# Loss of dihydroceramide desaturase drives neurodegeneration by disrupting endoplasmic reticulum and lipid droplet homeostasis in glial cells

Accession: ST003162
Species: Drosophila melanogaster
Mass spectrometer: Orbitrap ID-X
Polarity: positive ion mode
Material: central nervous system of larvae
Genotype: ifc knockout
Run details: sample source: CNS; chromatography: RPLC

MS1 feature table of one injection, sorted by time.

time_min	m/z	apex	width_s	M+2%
1.46	258.891	3.5e4	22	-
1.46	534.737	3.5e4	2	-
1.46	382.866	3.4e4	17	-
1.46	498.718	3.4e4	2	-
1.46	538.705	3.3e4	3	-
1.46	500.775	3.3e4	7	-
1.46	440.759	3.1e4	2	-
1.46	450.754	3.1e4	3	-
1.48	467.348	2.9e4	4	-
1.49	533.359	5.8e4	5	-
1.49	566.344	4.4e4	5	-
1.49	280.873	4.3e4	16	-
1.50	513.390	6.0e4	4	-
1.50	235.098	5.8e4	7	-
1.50	356.270	3.8e4	10	-
1.50	463.801	3.0e4	7	-
1.50	378.850	5.9e4	14	-
1.52	348.210	1.8e5	7	7
1.52	555.364	1.7e5	6	7
1.52	782.552	1.5e5	5	12
1.52	227.175	1.4e5	6	-
1.52	225.207	1.3e5	17	-
1.52	289.162	1.0e5	7	-
1.52	284.207	9.8e4	10	-
1.52	351.243	9.8e4	7	-
1.52	567.293	7.8e4	6	-
1.52	611.319	7.7e4	6	-
1.52	358.259	6.9e4	7	-
1.52	434.780	6.6e4	5	-
1.52	278.186	6.0e4	5	-
1.52	504.348	6.0e4	7	-
1.52	245.136	6.0e4	7	-
1.52	231.120	5.9e4	8	-
1.52	275.147	5.8e4	9	-
1.52	566.846	4.8e4	4	-
1.52	328.233	4.8e4	6	-
1.52	499.401	4.1e4	7	-
1.52	474.270	4.1e4	7	-
1.52	655.345	3.9e4	6	-
1.52	267.180	3.7e4	5	-
1.52	628.346	3.6e4	3	-
1.52	346.295	3.2e4	7	-
1.52	351.912	3.1e4	6	-
1.52	349.162	3.1e4	5	-
1.52	643.416	4.3e4	6	-
1.52	259.115	4.2e4	12	-
1.52	672.372	3.8e4	4	-
1.52	523.267	3.3e4	5	-
1.52	388.242	3.2e4	6	-
1.53	243.120	1.0e5	7	-
1.53	567.364	6.3e4	5	-
1.53	259.152	5.4e4	6	-
1.53	1052.718	5.0e4	7	-
1.53	305.136	4.7e4	5	-
1.53	524.262	3.6e4	6	-
1.53	306.206	3.6e4	6	-
1.53	218.211	3.6e4	6	-
1.53	333.188	3.3e4	7	-
1.53	236.909	3.0e4	34	-
1.54	351.578	5.1e4	7	-
1.54	498.809	3.4e4	12	-
1.56	416.228	8.5e4	6	-
1.56	460.254	6.5e4	6	-
1.56	635.367	6.1e4	4	31
1.56	273.131	4.8e4	6	-
1.56	234.206	4.4e4	5	-
1.56	287.147	3.7e4	8	-
1.57	1051.715	7.5e4	7	-
1.57	504.817	4.8e4	17	-
1.57	398.788	4.0e4	7	-
1.57	400.832	3.3e4	13	-
1.57	482.835	8.2e4	15	-
1.57	460.853	3.3e4	12	-
1.60	513.809	3.2e4	4	-
1.61	316.238	7.6e4	5	-
1.61	271.152	4.2e4	5	-
1.61	327.073	1.2e5	3	9
1.61	317.194	3.8e4	5	-
1.62	419.775	1.6e5	3	-
1.62	838.542	5.4e4	3	15
1.62	204.059	5.0e4	5	-
1.62	307.207	4.6e4	3	-
1.62	649.383	4.2e4	3	30
1.62	289.141	4.1e4	3	-
1.63	251.185	1.7e5	4	-
1.63	414.249	1.6e5	3	-
1.63	384.858	9.9e4	24	-
1.63	560.822	8.9e4	21	-
1.63	582.804	8.1e4	21	-
1.63	296.243	5.2e4	3	-
1.63	702.763	3.7e4	11	-
1.63	1065.730	3.1e4	5	-
1.63	680.781	3.0e4	14	-
1.63	918.545	3.0e4	4	-
1.64	533.369	2.0e5	6	-
1.64	574.286	8.5e4	3	-
1.64	224.907	7.4e4	26	-
1.64	344.212	4.4e4	4	-
1.64	355.915	4.1e4	7	-
1.66	434.855	7.0e4	34	-
1.66	576.369	4.8e4	5	-
1.67	520.804	3.8e4	19	-
1.68	340.894	1.2e5	23	-
1.68	699.406	7.0e4	4	-
1.68	743.432	4.4e4	3	-
1.68	531.408	3.9e4	2	-
1.68	718.538	3.1e4	2	-
1.68	758.569	2.9e4	3	-
1.70	309.227	1.1e5	3	-
1.70	354.285	6.1e4	3	-
1.70	456.837	5.8e4	24	-
1.70	623.360	5.6e4	4	-
1.70	226.180	4.3e4	4	-
1.70	593.424	3.2e4	4	-
1.70	246.243	3.1e4	4	-
1.70	615.437	3.0e4	3	-
1.71	571.411	3.3e4	3	-
1.71	549.398	3.1e4	4	-
1.72	296.243	5.4e4	4	-
1.73	207.159	4.5e4	3	-
1.73	252.217	3.8e4	4	-
1.73	505.372	3.0e4	4	-
1.73	462.845	1.4e5	25	-
1.73	758.768	3.8e4	19	-
1.74	269.136	1.8e5	4	-
1.75	358.228	1.6e5	3	-
1.75	292.212	1.1e5	3	-
1.75	598.374	6.9e4	3	-
1.75	315.178	5.7e4	4	-
1.75	247.154	3.2e4	4	-
1.76	531.408	6.4e4	2	-
1.76	660.791	6.1e4	29	-
1.76	758.569	4.9e4	2	-
1.76	732.553	4.9e4	2	-
1.76	760.585	3.9e4	3	-
1.76	718.538	3.5e4	3	-
1.76	338.254	3.5e4	4	-
1.76	293.196	2.9e4	4	-
1.77	273.102	1.6e5	4	-
1.77	389.251	7.0e4	4	-
1.77	384.296	3.1e4	4	-
1.80	202.925	4.0e4	76	-
1.82	578.418	4.8e4	6	-
1.82	600.432	4.2e4	4	-
1.82	622.445	3.8e4	5	-
1.83	556.406	4.7e4	5	-
1.83	512.379	4.5e4	4	-
1.83	534.392	4.3e4	6	-
1.85	638.809	1.0e5	33	-
1.86	228.196	6.8e4	6	-
1.86	310.026	1.4e5	5	-
1.86	569.309	9.0e4	3	-
1.86	475.067	5.6e4	3	-
1.86	374.217	5.4e4	3	-
1.86	613.335	5.1e4	7	-
1.86	309.031	4.4e4	5	-
1.86	266.989	3.4e4	4	-
1.86	443.233	3.3e4	3	-
1.86	554.338	2.9e4	3	-
1.88	616.827	2.1e5	58	-
1.88	680.458	8.6e4	7	-
1.88	682.773	4.4e4	18	-
1.90	442.337	6.0e4	5	-
1.90	263.121	4.4e4	3	-
1.90	836.755	3.9e4	27	-
1.91	448.796	1.3e5	5	-
1.91	896.584	7.6e4	5	-
1.91	221.074	7.0e4	3	-
1.91	407.136	6.3e4	3	-
1.91	664.463	5.3e4	3	-
1.91	597.361	4.8e4	7	-
1.91	673.479	4.6e4	3	-
1.91	249.069	4.6e4	4	-
1.91	203.064	4.5e4	4	-
1.91	594.412	4.3e4	8	-
1.91	531.408	4.2e4	14	-
1.91	328.285	4.0e4	4	-
1.91	620.437	1.7e5	4	-
1.93	651.466	5.6e4	4	-
1.93	553.335	9.0e4	4	-
1.93	607.440	7.4e4	4	-
1.93	629.453	7.3e4	3	-
1.93	563.413	5.8e4	4	-
1.93	205.084	3.1e4	7	-
1.93	449.799	3.1e4	3	-
1.95	585.427	6.3e4	4	-
1.95	561.364	5.7e4	5	-
1.95	279.093	5.4e4	8	-
1.95	469.316	4.8e4	4	-
1.95	541.400	4.6e4	5	-
1.95	406.855	3.0e4	3	-
1.96	509.309	1.4e5	4	-
1.96	525.282	5.0e4	5	-
1.96	574.431	4.9e4	5	-
1.96	519.387	3.6e4	5	-
1.96	497.374	3.1e4	4	-
1.96	425.290	5.2e4	4	-
1.97	465.282	5.9e4	4	-
1.98	416.301	7.6e4	4	-
1.98	326.209	4.8e4	4	-
1.98	530.405	4.2e4	5	-
1.98	460.270	2.1e5	4	-
1.98	444.332	1.6e5	8	-
1.98	415.212	9.9e4	5	-
1.98	502.316	5.9e4	5	-
1.98	380.264	5.7e4	4	-
1.98	352.233	4.2e4	4	-
2.01	357.215	1.2e5	4	-
2.01	297.106	3.2e4	4	-
2.01	1165.746	9.6e4	7	30
2.01	814.773	6.9e4	55	-
2.01	428.037	4.1e4	56	-
2.02	412.873	3.9e4	55	-
2.03	389.254	1.2e5	8	-
2.03	500.379	6.5e4	5	-
2.03	274.274	5.8e4	5	-
2.03	667.951	3.9e4	16	-
2.05	724.513	2.9e4	5	-
2.05	219.095	2.1e5	5	5
2.05	228.232	1.3e5	5	-
2.05	336.275	3.0e4	3	-
2.06	299.121	1.4e5	6	4
2.06	281.111	1.2e5	6	-
2.06	658.474	5.7e4	6	-
2.06	228.269	5.3e4	4	-
2.06	680.486	4.6e4	5	-
2.06	702.500	4.5e4	5	-
2.06	394.295	3.4e4	6	-
2.08	636.461	6.1e4	5	-
2.10	614.447	6.6e4	5	-
2.10	366.249	3.6e4	4	-
2.10	445.971	3.1e4	15	-
2.10	592.434	6.8e4	5	-
2.10	570.421	5.8e4	5	-
2.10	394.280	4.5e4	4	-
2.10	504.382	2.9e4	5	-
2.11	253.239	6.6e4	14	-
2.11	548.408	6.0e4	5	-
2.11	526.395	3.9e4	5	-
2.13	342.300	8.4e4	4	9
2.13	504.353	5.7e4	5	-
2.15	343.296	4.5e4	4	-
2.15	277.083	3.7e4	4	-
2.15	388.242	3.1e4	4	-
2.15	473.265	1.3e5	5	-
2.15	323.147	5.7e4	5	-
2.15	240.232	3.4e4	6	-
2.16	318.191	1.6e5	4	-
2.16	281.138	1.3e5	4	-
2.16	437.194	1.2e5	4	-
2.16	453.168	1.1e5	4	-
2.16	397.201	9.3e4	4	-
2.16	474.285	6.2e4	4	-
2.16	301.165	6.1e4	5	-
2.16	529.327	5.3e4	5	-
2.16	846.442	3.8e4	3	-
2.16	208.181	3.4e4	22	-
2.16	847.446	3.4e4	2	-
2.17	295.118	6.8e4	5	-
2.17	446.254	4.1e4	4	-
2.18	347.226	5.3e4	4	-
2.19	460.293	4.3e4	3	-
2.19	288.290	3.8e4	5	-
2.20	225.207	1.5e5	16	-
2.20	558.421	5.9e4	6	-
2.20	301.285	5.2e4	4	-
2.20	463.246	4.5e4	4	-
2.20	295.101	3.7e4	4	-
2.20	753.534	3.1e4	4	-
2.22	214.253	6.8e4	4	-
2.23	709.508	5.0e4	5	-
2.23	250.119	1.7e5	4	-
2.23	731.521	4.3e4	4	-
2.24	472.291	7.7e4	4	-
2.25	507.272	8.9e4	5	-
2.25	529.254	5.0e4	4	-
2.25	687.495	5.7e4	6	-
2.27	596.356	7.2e4	5	-
2.27	640.382	2.1e5	4	8
2.27	573.280	1.0e5	5	-
2.27	665.482	8.1e4	5	-
2.27	643.468	7.3e4	5	-
2.27	577.931	3.8e4	6	-
2.28	617.306	1.7e5	4	6
2.28	876.508	1.3e5	4	-
2.28	833.485	1.3e5	5	-
2.28	685.412	1.1e5	5	-
2.28	621.455	7.0e4	7	-
2.28	599.442	6.6e4	5	-
2.28	920.534	6.0e4	4	13
2.28	772.433	4.3e4	5	-
2.28	817.490	4.0e4	5	-
2.28	555.416	3.9e4	5	-
2.28	533.403	3.2e4	5	-
2.28	682.773	3.2e4	2	-
2.29	661.332	1.7e5	5	8
2.30	705.359	1.1e5	5	-
2.30	816.487	8.6e4	5	-
2.30	749.385	6.3e4	5	-
2.30	877.511	5.8e4	5	-
2.30	577.429	5.0e4	6	-
2.30	406.855	4.4e4	5	-
2.30	860.513	3.6e4	5	-
2.30	627.419	3.1e4	5	-
2.31	772.461	1.6e5	5	-
2.31	771.429	1.1e5	5	-
2.31	793.411	4.5e4	5	-
2.31	815.455	3.1e4	5	-
2.33	488.314	7.2e4	4	-
2.34	432.251	1.9e5	4	-
2.34	387.193	1.6e5	4	-
2.34	474.298	9.0e4	5	-
2.34	605.406	4.0e4	5	-
2.35	583.393	4.7e4	4	-
2.36	531.408	3.2e4	2	-
2.37	437.194	3.2e4	7	-
2.38	561.380	4.4e4	5	-
2.39	488.301	9.2e4	6	-
2.39	516.332	7.5e4	6	-
2.39	616.463	6.7e4	6	-
2.42	539.367	4.3e4	4	-
2.43	544.327	4.2e4	4	-
2.43	738.529	3.5e4	6	-
2.44	502.280	4.6e4	4	-
2.46	716.516	6.4e4	4	-
2.46	517.353	4.1e4	5	-
2.47	694.502	5.2e4	7	-
2.48	495.340	3.5e4	5	-
2.49	672.489	8.5e4	5	-
2.49	650.476	7.0e4	6	-
2.49	424.327	4.7e4	5	-
2.49	972.646	3.2e4	5	-
2.51	628.463	6.3e4	6	-
2.52	606.450	5.4e4	6	-
2.52	584.437	4.5e4	5	-
2.52	928.620	3.8e4	5	18
2.52	562.424	3.6e4	5	-
2.55	884.594	4.4e4	5	-
2.56	590.385	8.5e4	7	-
2.57	531.408	6.3e4	4	-
2.58	526.359	2.0e5	4	6
2.58	354.240	3.5e4	5	-
2.59	554.390	4.5e4	4	-
2.59	840.568	4.2e4	5	-
2.61	996.600	1.6e5	6	-
2.61	352.306	3.0e4	4	-
2.62	796.542	3.6e4	5	-
2.63	245.111	1.6e5	5	-
2.63	531.408	4.2e4	2	-
2.66	482.332	4.6e4	4	-
2.66	752.516	3.6e4	5	-
2.69	767.550	3.0e4	6	-
2.69	517.711	3.0e4	5	-
2.69	274.274	6.3e4	7	-
2.69	745.537	3.3e4	6	-
2.71	568.406	3.0e4	4	-
2.72	256.300	1.5e5	6	-
2.72	540.374	1.4e5	4	6
2.72	723.523	3.4e4	7	-
2.75	679.497	4.5e4	6	-
2.75	701.510	4.4e4	7	-
2.76	635.471	3.5e4	7	-
2.77	482.369	6.5e4	6	-
2.77	613.458	3.7e4	5	-
2.77	657.484	4.8e4	7	-
2.81	496.348	3.7e4	3	-
2.81	313.083	3.5e4	8	-
2.82	372.311	5.8e4	5	-
2.82	266.150	3.8e4	4	-
2.83	531.408	7.7e4	2	-
2.86	484.306	1.4e5	5	-
2.86	442.259	9.9e4	4	-
2.86	498.322	5.7e4	4	-
2.86	470.290	5.3e4	5	-
2.86	483.981	5.2e4	16	-
2.86	397.201	3.0e4	5	-
2.88	478.322	8.4e4	5	-
2.88	371.327	3.8e4	4	-
2.88	725.970	3.0e4	23	-
2.90	520.283	1.9e5	4	30
2.90	724.966	8.2e4	20	-
2.90	534.298	4.1e4	4	32
2.91	478.236	2.2e5	5	27
2.91	433.178	1.4e5	4	31
2.91	506.267	7.0e4	4	34
2.91	437.374	4.8e4	4	-
2.92	531.408	5.4e4	2	-
2.94	522.400	8.5e4	4	-
2.94	583.393	5.1e4	4	-
2.94	435.295	3.9e4	4	-
2.94	457.277	1.2e5	4	-
2.94	580.272	1.2e5	5	-
2.94	725.468	5.9e4	21	-
2.94	483.647	5.2e4	21	-
2.94	508.385	3.8e4	4	-
2.97	561.380	8.4e4	5	-
2.98	1104.725	3.7e4	4	30
2.99	1060.699	9.3e4	4	25
2.99	811.524	4.2e4	5	-
2.99	494.324	5.6e4	5	-
